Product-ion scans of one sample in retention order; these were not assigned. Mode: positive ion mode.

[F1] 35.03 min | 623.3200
strong (>30%): 623.3220
medium (5-30%): 433.1573 434.1606 435.1633
weak (<5%): 147.1180 148.1213 189.1655 244.9992 295.1120 296.1154 377.0945 378.0977 379.0986 566.2524

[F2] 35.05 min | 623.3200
strong (>30%): 417.1634 434.1554 511.2235 566.2300 567.2916
medium (5-30%): 272.1863 273.1862 279.1243 336.1627 337.2545 361.1584 433.1795 435.1337 510.2471

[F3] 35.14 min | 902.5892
strong (>30%): 621.4733
medium (5-30%): 471.1996 487.4638 566.1903 603.5546 644.6298 884.8627 885.8198
weak (<5%): 305.1494 800.4795 858.2377

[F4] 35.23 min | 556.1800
strong (>30%): 499.3135 500.3205 539.5386
medium (5-30%): 200.1545 493.7308 496.3577 504.2128 511.4186 521.4209 537.8385 538.8461 546.3329 547.8853 554.1240

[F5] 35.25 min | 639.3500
strong (>30%): 583.2534
medium (5-30%): 331.1335 394.0930 395.0948 433.1577 526.1877 527.1906 582.2495
weak (<5%): 337.0252 338.0324 369.1861 387.1952 393.0890 471.1282

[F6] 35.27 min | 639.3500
strong (>30%): 583.2756
medium (5-30%): 433.2007 582.3752 622.3896
weak (<5%): 527.1934 584.1926 621.4518

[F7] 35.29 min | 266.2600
strong (>30%): 248.2501
medium (5-30%): 95.1003 109.0962 111.0626 135.0811 149.1055 151.1602 152.0951 247.2474
weak (<5%): 123.1228 137.1200 150.1637 163.1584 166.1111

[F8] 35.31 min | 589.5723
strong (>30%): 308.2572 449.5089 571.7163
medium (5-30%): 282.2930 438.7006 476.0873 491.3751 526.4665 533.4123 544.4417 548.1356 561.7535 572.5126 573.4967

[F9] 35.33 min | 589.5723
strong (>30%): 308.3315
medium (5-30%): 282.2721 291.3329 449.4633 478.3189 517.4226 521.4130 533.4569 544.4702 545.5087 571.3788 572.4970 573.5458 581.0248

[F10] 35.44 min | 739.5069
strong (>30%): 219.1397 521.3844
medium (5-30%): 303.1831 522.2264 721.5497
weak (<5%): 170.0854 203.1165 388.2496 549.2781 683.4701

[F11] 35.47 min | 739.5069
strong (>30%): 219.0926 521.3326
medium (5-30%): 303.1265 388.2224 721.5248
weak (<5%): 169.9786 203.1689 219.9319 522.3436 549.3143 683.4647

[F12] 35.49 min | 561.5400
strong (>30%): 280.2473 543.7002 544.6240 550.1829
medium (5-30%): 193.1856 282.2325 293.2238 451.2878 505.4335 516.5372 517.3282 525.5214 526.4150 527.4316

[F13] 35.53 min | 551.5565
strong (>30%): 270.2151 282.2499
medium (5-30%): 533.4708
weak (<5%): 198.1520 265.2350 283.0848 334.2442 422.4298 495.4109 534.4773

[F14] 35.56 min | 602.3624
strong (>30%): 384.1161 602.3707
medium (5-30%): 166.0293 321.2780
weak (<5%): 219.2191 241.0938 385.2512 396.2539 518.2658 567.5062 574.2821 584.3680 585.3698 593.8477

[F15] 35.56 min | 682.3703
strong (>30%): 581.2466 637.3055
medium (5-30%): 525.1831
weak (<5%): 90.0381 126.9653 128.9672 255.1369 264.8475 395.6887 508.1125 536.3879 607.5300 619.2966

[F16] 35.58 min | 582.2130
strong (>30%): 337.0259 338.0294 393.0895 394.0929 470.1245 526.1871
medium (5-30%): 147.1180 148.1211 239.0484 240.0524 283.2655 469.1211 525.1837
weak (<5%): 295.1111

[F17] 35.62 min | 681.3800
strong (>30%): 311.3478 622.4267 663.5475
medium (5-30%): 195.1246 312.3666 397.6892 404.8910 480.3995 525.4154 584.4261 621.2662 629.6335 660.5695 664.6341

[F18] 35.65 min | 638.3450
strong (>30%): 582.2507
medium (5-30%): 393.0895 394.0934 525.1830 526.1874 581.2462
weak (<5%): 337.0260 470.1270

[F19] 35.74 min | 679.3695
strong (>30%): 461.3531 621.5646 623.5115 661.4409 662.4247
medium (5-30%): 398.1809 546.2919 549.4296 578.9593 594.1754 606.3802 647.5068 663.3201 675.2119

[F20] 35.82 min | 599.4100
strong (>30%): 219.1762 220.1795 221.1828
medium (5-30%): 120.9828 179.0506
weak (<5%): 131.8951 227.1475 255.7157 266.2779 368.3380 479.2321 494.1937 529.7136 553.8092

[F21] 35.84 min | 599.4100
strong (>30%): 219.1224 220.1181 221.1215
medium (5-30%): 526.3792 581.7589 582.4221
weak (<5%): 525.2997 543.2305 580.6517

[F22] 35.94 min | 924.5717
strong (>30%): 442.2058 506.5052 585.3751 650.6086 655.1812 706.5000 782.6265 809.5178 897.5348 902.6133
medium (5-30%): 371.1720 587.6752 705.2723 906.1661

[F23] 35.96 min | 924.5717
strong (>30%): 506.3510 507.1803 508.3184 549.3403 643.3489 669.2439 686.5577 724.0979 776.3176 819.7183 850.4971 889.2667 904.1189 914.5137

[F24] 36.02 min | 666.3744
strong (>30%): 509.1897 621.3156
medium (5-30%): 271.2081 279.1168 335.1799 453.1266 565.2528
weak (<5%): 215.1452 223.0539 433.1577

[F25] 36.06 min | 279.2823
strong (>30%): 149.0644 205.1437 223.1266 261.1928 262.2666
medium (5-30%): 151.0870 163.1625 167.1311 181.1503 206.1877 215.1464 219.2371 244.1611 263.2647

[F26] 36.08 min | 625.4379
strong (>30%): 219.1759 436.1636
medium (5-30%): 117.0113 163.1311 163.9198 264.3338 419.4058 435.1653 512.1805 542.8230

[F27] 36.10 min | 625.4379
strong (>30%): 219.1956 406.1918 419.2617 513.2529 568.2425 569.3317
medium (5-30%): 387.2728 407.1908 417.2150 418.3248 437.2787 607.5065 608.7951 616.4775

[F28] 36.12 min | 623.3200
strong (>30%): 417.1557 434.1563 511.2055 567.2672
medium (5-30%): 271.1559 272.2003 311.2644 336.1924 361.1332 433.1611 435.1933 510.2471 566.2898 614.5883

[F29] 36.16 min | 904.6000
strong (>30%): 311.3830 355.4084 387.2324 723.3314 862.7738 869.7078 887.0034 887.7310
medium (5-30%): 588.4439 648.5021 669.3389 689.4419 844.6144 892.4236

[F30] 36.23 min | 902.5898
strong (>30%): 282.1176 311.3174 603.6575 621.4602 882.8406 884.2241
medium (5-30%): 229.2025 312.2809 402.4026 417.1462 628.2090 726.2091 735.7104 794.3651

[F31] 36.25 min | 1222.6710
strong (>30%): 602.3694 643.3788
medium (5-30%): 406.1882 585.0364 917.3439 1008.3400 1037.8774 1137.6256 1148.8818 1159.8661 1187.4736 1196.8748 1204.1704 1204.8694

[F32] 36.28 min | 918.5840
strong (>30%): 637.3687
medium (5-30%): 638.3254 845.4799 900.6012 901.8334
weak (<5%): 311.3395 355.4262 397.2860 581.2719 606.8584 841.2168 858.6267 875.9904 883.5024

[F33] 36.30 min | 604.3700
strong (>30%): 165.9806 279.1088 384.2096 385.2085 386.2020 546.3494
medium (5-30%): 167.0933 241.1545 297.1654 335.2391 399.1948 493.3572 549.3972 586.3561

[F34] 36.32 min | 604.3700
strong (>30%): 165.9859 279.0840 384.2711 385.2431 386.2719 493.2355 546.3998 549.2958
medium (5-30%): 166.9966 223.0667 241.1472 335.1204 343.1838 587.4556

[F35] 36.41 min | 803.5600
strong (>30%): 219.1334 220.1960
medium (5-30%): 203.1134 204.1506 221.1165 559.9037 674.3998 713.4319 727.3499 730.5015 768.5863 785.0869 786.0117 786.6608

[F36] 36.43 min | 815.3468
strong (>30%): 194.9628
medium (5-30%): 311.1862 507.4189 731.2628 771.5291 797.5261 798.5122
weak (<5%): 352.3385 518.3488 630.7306 770.6515 773.3282 791.5537 795.2057

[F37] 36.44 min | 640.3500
strong (>30%): 283.2651 584.2534
medium (5-30%): 128.9202 137.0443 339.0298 354.1940 394.0920 395.0955 434.1591 483.1395 527.1854 528.1926 581.8818 583.2509

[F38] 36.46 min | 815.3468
strong (>30%): 194.9826
medium (5-30%): 184.0936 219.1363 311.2394 770.2627 797.5796 798.5664
weak (<5%): 259.2465 383.1895 501.8836 625.4691 630.5588 786.2057 793.4349

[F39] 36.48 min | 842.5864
strong (>30%): 453.9384 482.7309 580.3900 593.3965 595.4373 653.3832 697.6023 723.7804 787.4377 798.7052 808.7336 822.0200 824.6852 825.6370

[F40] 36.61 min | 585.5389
strong (>30%): 353.3577 501.2608 529.3110 567.3665 568.2182 577.1143
medium (5-30%): 305.2923 397.4212 435.8019 456.3560 498.5557 513.5216 550.5251 553.7968

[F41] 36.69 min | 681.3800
strong (>30%): 311.3470 621.4645 622.4632 672.9397
medium (5-30%): 448.7827 463.5345 471.1733 493.4176 517.0964 546.9421 623.5322 629.1152 636.4091 663.6528

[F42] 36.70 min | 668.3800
strong (>30%): 623.3226
medium (5-30%): 279.1164 280.1203 336.1832 434.1606 435.1633 455.1328 510.1939 511.1956 567.2583 622.3203
weak (<5%): 337.1862 454.1311 509.1897

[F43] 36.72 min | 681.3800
strong (>30%): 622.3533 663.5643 672.9506
medium (5-30%): 195.0221 311.3034 312.3141 355.7468 443.2840 567.6353 596.2553 598.0081 621.4814 636.4071 649.5286

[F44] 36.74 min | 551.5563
strong (>30%): 282.3262 495.3819
medium (5-30%): 183.0275 309.3746 311.3877 422.8550 479.5761 487.4224 489.7639 521.4774 532.4377 533.4730 534.3311 543.2783

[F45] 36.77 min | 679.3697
strong (>30%): 510.1828 511.2321 621.4196 661.5649 671.0650
medium (5-30%): 235.0222 349.3496 397.1247 401.2874 477.3296 505.4304 647.3901 660.8817 662.5795

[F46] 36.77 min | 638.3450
strong (>30%): 582.2485
medium (5-30%): 353.1902 354.1937 393.0896 394.0929 525.1816 526.1864 581.2393
weak (<5%): 337.0269

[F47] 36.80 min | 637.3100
strong (>30%): 525.1833 581.2459
medium (5-30%): 337.0265 353.1906 393.0900 469.1215
weak (<5%): 147.1181 165.0326 239.0489 297.1276 581.3353

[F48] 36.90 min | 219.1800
strong (>30%): 219.1761
medium (5-30%): 141.0016
weak (<5%): 95.0499 105.0457 203.1447

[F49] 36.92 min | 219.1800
strong (>30%): 135.0899 141.0627 201.1222
medium (5-30%): 133.0966 149.1615 159.1121 177.0636 191.1103 202.0530
weak (<5%): 141.9453

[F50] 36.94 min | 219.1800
strong (>30%): 140.9753 163.2118
medium (5-30%): 109.0796 121.1121 135.1586 146.9953 149.1009 159.0258 161.1215 177.0370 178.1161 183.0299 203.0612 205.0940

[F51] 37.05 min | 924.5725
strong (>30%): 311.2750 505.4171 507.7469 560.4281 603.8717 631.0865 635.2253 641.5891 653.3037 654.3641 714.5052 889.5160 893.7247 906.6370

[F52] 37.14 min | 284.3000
strong (>30%): 248.2471 249.2386 266.2573 267.2472
weak (<5%): 97.1317 109.0636 124.1613 129.1228 138.0347 142.1288 157.1759 164.0917 170.0984 199.2155

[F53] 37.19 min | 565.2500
strong (>30%): 509.1786
medium (5-30%): 271.1904 335.1655 453.0968
weak (<5%): 215.1226 241.1347 279.1317 281.2460 282.2762 309.3392 509.8178 547.4906

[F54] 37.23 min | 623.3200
strong (>30%): 623.3224
medium (5-30%): 433.1574 434.1608 435.1635
weak (<5%): 147.1180 148.1213 189.1651 244.9995 295.1125 296.1155 321.0308 377.0946 378.0973 379.1003

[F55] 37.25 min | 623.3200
strong (>30%): 417.1538 434.1861 511.2270 566.3253 567.2812
medium (5-30%): 272.2004 335.1794 336.1904 337.1891 361.0701 433.1584 435.1580 454.1254 510.2285

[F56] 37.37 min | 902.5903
strong (>30%): 311.3152 595.5066 603.7124 621.4205 705.6340 882.7087 885.6439
medium (5-30%): 339.3742 349.1808 353.1348 665.4703 767.6276 818.8131 892.7754

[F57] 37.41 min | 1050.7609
strong (>30%): 311.2484 1033.7867
medium (5-30%): 443.3804 1033.1346
weak (<5%): 309.1570 355.3479 399.3447 575.4154 723.4851 989.9720

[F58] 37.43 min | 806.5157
strong (>30%): 370.1259 588.3347 806.5072
medium (5-30%): 241.0993 371.0888 589.3369

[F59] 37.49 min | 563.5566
strong (>30%): 117.0110
medium (5-30%): 533.1656
weak (<5%): 153.8140 271.7653 311.2963 557.7349

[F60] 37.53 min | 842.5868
strong (>30%): 560.2995 572.6633 624.5674 651.4121 656.8749 731.9509 757.7869 787.4799 824.6337
medium (5-30%): 436.1699 753.3966 755.4531 807.6381 839.1962

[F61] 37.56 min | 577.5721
strong (>30%): 282.2848 296.2854 559.4702
medium (5-30%): 419.4771 448.3136 488.0150 560.4998 569.1745
weak (<5%): 311.3372 327.9435 503.6582 518.6269 519.4771 521.3921

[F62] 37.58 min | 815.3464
strong (>30%): 194.9655
medium (5-30%): 311.3132 797.7411 798.7473
weak (<5%): 195.7732 313.2400 344.7941 531.2649 629.9794 759.5951 765.6880 780.4390 793.1293 796.8459

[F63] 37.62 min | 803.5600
strong (>30%): 219.1252 220.1079 786.4241
medium (5-30%): 221.2252 562.4244 674.4452 730.5217 737.5483 744.7943 768.3257 784.8134 803.5593
weak (<5%): 203.1932 716.3378

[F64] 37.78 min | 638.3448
strong (>30%): 582.2497
medium (5-30%): 393.0889 394.0934 525.1825 526.1872 581.2451
weak (<5%): 337.0264 338.0292 353.1893 354.1945

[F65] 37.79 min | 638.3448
strong (>30%): 582.2935
medium (5-30%): 581.3800 621.3403
weak (<5%): 526.2759 583.2938

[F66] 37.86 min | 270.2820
strong (>30%): 158.1209
medium (5-30%): 102.1241 198.1218 215.0103 252.2075
weak (<5%): 109.0303 123.0385 204.2368 225.1132

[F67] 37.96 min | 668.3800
strong (>30%): 623.3222
medium (5-30%): 280.1200 336.1840 510.1928 511.1952 567.2591 622.3189
weak (<5%): 279.1165 337.1858 434.1587 435.1648 454.1292 455.1324 566.2557

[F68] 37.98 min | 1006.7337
strong (>30%): 311.2476 989.7275
medium (5-30%): 355.3274 443.3491 989.0417
weak (<5%): 679.4849 945.7700 990.4811

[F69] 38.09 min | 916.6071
strong (>30%): 621.4720 897.4106 899.4270
medium (5-30%): 311.3115 596.6914 674.7363 688.4592 790.9471 878.2489 880.7189 881.8746 894.5735 898.6617 900.3853

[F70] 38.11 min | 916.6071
strong (>30%): 565.3948 621.3475 899.5184
medium (5-30%): 311.3582 509.4488 549.2260 633.2418 645.5807 698.0424 825.5579 831.7944 836.4180 873.8431 898.4141

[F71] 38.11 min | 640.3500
strong (>30%): 583.2548 584.2548
medium (5-30%): 100.8506 133.0867 156.8680 210.0138 297.2809 361.3278 404.4043 434.1610 527.1948 528.1888 604.3483 616.4973

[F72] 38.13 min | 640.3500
strong (>30%): 583.2344 584.2816 623.4343
medium (5-30%): 298.2737 433.1800 434.3102 585.2184 621.7329 622.7028 631.6866
weak (<5%): 297.2475 387.2710 454.2672 624.2021

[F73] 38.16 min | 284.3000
strong (>30%): 266.2620 267.2480
medium (5-30%): 102.0693 247.2750 248.2559
weak (<5%): 111.0695 112.1308 151.1510 158.1976 165.1887 178.1942 185.1792 186.2417 200.1825

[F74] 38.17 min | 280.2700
strong (>30%): 245.2180 263.2310
medium (5-30%): 262.2827
weak (<5%): 128.1029 142.1705 149.1590 151.1847 156.1530 170.1597 184.1753 221.2376 224.1723 263.9836

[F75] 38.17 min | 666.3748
strong (>30%): 509.1894 621.3151
medium (5-30%): 271.2076 279.1165 335.1797 453.1258 565.2524
weak (<5%): 215.1447 223.0535 433.1573

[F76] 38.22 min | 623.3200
strong (>30%): 623.3223
medium (5-30%): 433.1576 434.1606 435.1633
weak (<5%): 147.1180 148.1214 189.1652 244.9995 295.1123 296.1148 321.0318 377.0942 378.0980 510.1921

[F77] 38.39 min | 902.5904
strong (>30%): 603.6592 813.5778 867.6278 885.0120 885.7064
medium (5-30%): 516.0793 622.4067 715.2263 763.6377 809.6938 812.9445 817.1926 840.5215 844.6107

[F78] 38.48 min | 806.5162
strong (>30%): 370.1098 588.3807 806.5244
medium (5-30%): 241.1882 371.2269 589.3408
weak (<5%): 590.0243

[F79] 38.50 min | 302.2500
strong (>30%): 240.2317 285.1942
medium (5-30%): 127.9820 175.0950 189.1830 190.0369 195.1197 216.9305 219.2104 222.7623 239.1906 247.1869 267.1450 270.3139

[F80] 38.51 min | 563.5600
strong (>30%): 117.0109
medium (5-30%): 238.2062 282.2802 311.2961 395.8796 533.1662
weak (<5%): 178.0101

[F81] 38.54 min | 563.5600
strong (>30%): 282.2341
medium (5-30%): 265.2010 533.2672 546.7513 554.7695
weak (<5%): 282.8991 311.3628 475.0402 476.0324 491.5928 503.7332 507.2734 534.3397 545.6078

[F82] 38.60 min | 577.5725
strong (>30%): 282.2707 296.3025 559.5740 560.6208
medium (5-30%): 297.1759 349.6799 433.4346 487.5636 493.3544 519.4697 521.3127 532.6794 561.4905
weak (<5%): 517.6055

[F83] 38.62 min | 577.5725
strong (>30%): 282.3183 296.2337
medium (5-30%): 265.2212 294.2469 311.0345 443.2894 493.1525 514.4155 517.4238 551.0269 559.2460 560.4056 561.4215 569.0126

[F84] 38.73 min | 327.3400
strong (>30%): 250.9810 253.2979 271.2560
medium (5-30%): 95.0460 97.0873 109.1012 123.1596 137.0845 151.1815 165.1714 175.0648 235.2353 309.2960 310.2253

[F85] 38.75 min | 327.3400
strong (>30%): 251.0096 253.3127 271.2523
medium (5-30%): 95.0698 97.1234 109.1127 111.1144 123.0725 137.1789 175.0819 179.2063 235.2632 309.2504 310.3031

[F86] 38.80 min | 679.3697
strong (>30%): 511.8652 661.4917 679.3786
medium (5-30%): 238.1713 391.2269 398.3144 489.3806 505.7204 509.6107 520.4102 582.8278 619.4512 639.3612 644.5015

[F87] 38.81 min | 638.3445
strong (>30%): 582.3035
medium (5-30%): 581.3722 621.3438
weak (<5%): 353.1814 354.2562 525.3584 526.2550 583.2722

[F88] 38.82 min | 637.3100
strong (>30%): 581.2429
medium (5-30%): 353.1905 393.0897 525.1820

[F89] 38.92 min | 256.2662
strong (>30%): 200.0078 238.1634 239.2161
medium (5-30%): 96.0635 100.1004 102.1036 123.9931 130.1007 149.1574 196.1996 201.1190 212.0197 220.2672 222.2000

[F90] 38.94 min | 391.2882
strong (>30%): 113.1508 148.9672 279.0764 373.3173
medium (5-30%): 167.0634 261.0997 331.2632 355.3824
weak (<5%): 109.1331 333.3196 335.2466 349.3312 363.3210 374.2670

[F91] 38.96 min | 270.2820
strong (>30%): 158.2086
medium (5-30%): 215.2709 252.2454 253.1602 262.2101
weak (<5%): 109.1251 156.1477 165.1773 214.1007 223.2697 234.1934 235.2083 242.2178 251.2206

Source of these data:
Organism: Mus musculus
MS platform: LTQ Orbitrap Velos
Preparation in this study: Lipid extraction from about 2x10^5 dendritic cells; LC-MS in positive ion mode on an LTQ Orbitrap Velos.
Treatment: West Nile virus wild type (WNV-NY)
Time: 24 h
Material: dendritic cells
Method: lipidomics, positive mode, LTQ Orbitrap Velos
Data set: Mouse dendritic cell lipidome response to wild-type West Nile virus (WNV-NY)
